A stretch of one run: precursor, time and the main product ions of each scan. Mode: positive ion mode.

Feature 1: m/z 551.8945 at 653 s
peak 177.1133 100
peak 144.0767 83
peak 255.2316 82
peak 133.0873 66
peak 421.2458 50
peak 166.0908 48
peak 283.2609 47
peak 227.2015 41
peak 377.2125 39
peak 199.1711 36
peak 221.1376 30
peak 311.2933 27
peak 501.3532 26
peak 188.1034 25

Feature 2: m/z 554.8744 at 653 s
peak 554.8737 100
peak 255.2325 15
peak 199.1702 12
peak 227.2023 12
peak 311.2933 8
peak 144.0780 7
peak 177.1116 6
peak 283.2635 5
peak 166.0902 4
peak 333.1872 4
peak 552.3721 4
peak 475.2951 4
peak 133.0862 3
peak 284.2618 3

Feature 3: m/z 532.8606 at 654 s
peak 532.8597 100
peak 177.1110 12
peak 133.0865 7
peak 144.0760 7
peak 377.2159 5
peak 525.2870 4
peak 166.0896 4
peak 526.2971 3
peak 333.1891 3
peak 481.2644 3

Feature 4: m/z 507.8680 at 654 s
peak 177.1118 100
peak 133.0863 81
peak 481.2664 69
peak 421.2400 48
peak 166.0905 41
peak 333.1888 40
peak 144.0780 38
peak 221.1374 32
peak 437.2349 26
peak 375.1995 26
peak 222.1399 24
peak 377.2143 22

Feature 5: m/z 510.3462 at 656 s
peak 510.3463 100
peak 133.0869 7
peak 177.1120 5
peak 481.2606 5
peak 166.0905 4
peak 377.2127 4
peak 144.0764 4
peak 421.2385 3
peak 419.2257 3
peak 333.1890 3
peak 437.2396 2
peak 289.1662 2
peak 188.1028 2
peak 199.0957 2

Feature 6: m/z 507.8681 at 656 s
peak 177.1126 100
peak 481.2627 97
peak 144.0769 77
peak 333.1862 67
peak 133.0878 57
peak 166.0895 44
peak 377.2152 40
peak 221.1377 35
peak 421.2423 27
peak 437.2389 27
peak 210.1188 25
peak 427.3086 24
peak 265.1695 22
peak 199.1031 19

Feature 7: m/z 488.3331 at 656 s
peak 488.3308 100
peak 486.3795 17
peak 485.3783 14
peak 481.2595 12
peak 144.0776 8
peak 177.1108 7
peak 482.2665 6
peak 133.0873 5
peak 166.0900 5

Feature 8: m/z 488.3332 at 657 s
peak 488.3325 100
peak 481.2625 11
peak 485.3815 9
peak 486.3812 6
peak 133.0862 6
peak 333.1893 5
peak 377.2192 5
peak 177.1122 4
peak 144.0765 4
peak 166.0916 4
peak 437.2402 4

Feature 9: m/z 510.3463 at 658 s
peak 510.3447 100
peak 166.0883 8
peak 177.1155 7
peak 144.0764 6
peak 333.1931 5
peak 221.1401 5
peak 481.2572 5

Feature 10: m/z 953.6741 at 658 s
peak 953.6763 100
peak 950.7239 3
peak 133.0905 3
peak 177.1135 3
peak 949.7245 2

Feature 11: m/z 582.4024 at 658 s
peak 582.4022 100
peak 283.2622 6
peak 253.2139 5
peak 173.1540 5
peak 255.2343 3
peak 171.1420 2
peak 580.5309 2
peak 254.2181 2
peak 313.1984 2

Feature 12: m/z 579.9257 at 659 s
peak 173.1539 100
peak 283.2614 33
peak 255.2316 28
peak 445.3183 27
peak 487.3218 25
peak 281.2454 22
peak 371.2429 21
peak 233.1723 20
peak 253.2173 19
peak 175.1326 18
peak 115.1141 18
peak 231.1978 17

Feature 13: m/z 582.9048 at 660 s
peak 582.9037 100
peak 173.1520 5
peak 253.2177 3
peak 429.2817 2
peak 171.1375 2
peak 281.2460 2
peak 445.3270 2
peak 231.1982 1
peak 283.2629 1

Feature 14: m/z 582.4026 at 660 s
peak 582.4028 100
peak 173.1538 3
peak 115.1125 1
peak 369.2595 1
peak 253.2171 1
peak 255.2304 1
peak 485.3486 1
peak 231.1988 1
peak 283.2604 1
peak 174.1589 1
peak 227.1970 1
peak 545.3651 1
peak 580.5225 1
peak 387.2719 1

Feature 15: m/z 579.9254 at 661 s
peak 173.1539 100
peak 283.2638 34
peak 115.1118 34
peak 231.1968 34
peak 429.2858 32
peak 311.2181 23
peak 174.1580 22
peak 116.1182 20
peak 117.0920 20
peak 370.2622 20
peak 371.2422 19
peak 233.1748 18
peak 387.2737 18
peak 503.3639 18

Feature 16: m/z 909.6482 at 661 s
peak 909.6481 100
peak 906.7042 2

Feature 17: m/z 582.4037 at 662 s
peak 582.4039 100
peak 173.1539 3
peak 429.2825 1
peak 185.1360 1
peak 283.2643 1
peak 369.2626 1
peak 485.3507 1
peak 117.0938 1
peak 564.3740 1
peak 543.3911 1
peak 171.1418 1
peak 115.1115 1
peak 503.3533 1
peak 253.2231 1

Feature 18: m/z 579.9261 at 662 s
peak 173.1531 100
peak 115.1105 18
peak 311.2205 18
peak 117.0912 15
peak 371.2390 12
peak 231.1962 11
peak 427.3056 11
peak 369.2633 9
peak 429.2813 9
peak 253.2110 9
peak 485.3470 9
peak 214.1520 8
peak 543.3802 7
peak 487.3277 7

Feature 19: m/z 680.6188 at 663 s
peak 311.2950 100
peak 680.6183 56
peak 307.2647 30
peak 312.2969 25
peak 325.2729 14
peak 678.6042 7
peak 263.2381 6
peak 308.2679 6
peak 323.2621 5
peak 245.2249 4
peak 283.2630 4

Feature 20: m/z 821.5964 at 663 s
peak 821.5960 100
peak 184.0699 1
peak 818.6517 1
peak 341.3439 1
peak 133.0859 1

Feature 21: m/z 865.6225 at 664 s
peak 865.6226 100
peak 177.1158 3

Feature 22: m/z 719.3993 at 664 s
peak 719.3998 100
peak 717.5333 4
peak 716.4995 4

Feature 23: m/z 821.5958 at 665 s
peak 821.5955 100
peak 133.0862 1

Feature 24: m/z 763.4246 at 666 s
peak 763.4235 100
peak 184.0737 20
peak 185.0757 4
peak 761.5678 3

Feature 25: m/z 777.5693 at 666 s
peak 777.5689 100
peak 133.0855 1

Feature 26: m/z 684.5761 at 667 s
peak 283.2643 100
peak 311.2942 46
peak 215.1283 44
peak 199.1331 38
peak 312.2970 30
peak 426.3585 27
peak 284.2679 23
peak 230.1399 21
peak 681.6180 19
peak 217.1308 17
peak 542.4431 12
peak 682.6225 12
peak 526.4468 12
peak 272.1834 11

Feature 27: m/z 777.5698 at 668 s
peak 777.5696 100
peak 184.0725 2

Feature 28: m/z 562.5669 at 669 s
peak 562.5663 100
peak 281.2960 68
peak 282.2815 26
peak 283.2896 6

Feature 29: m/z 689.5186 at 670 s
peak 689.5181 100
peak 687.5020 6

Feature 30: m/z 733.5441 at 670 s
peak 733.5436 100
peak 133.0872 1

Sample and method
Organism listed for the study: Homo sapiens
MS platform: maXis
Health: no asthma
Material: child mattress dust
Study: Mattress Dust
Repository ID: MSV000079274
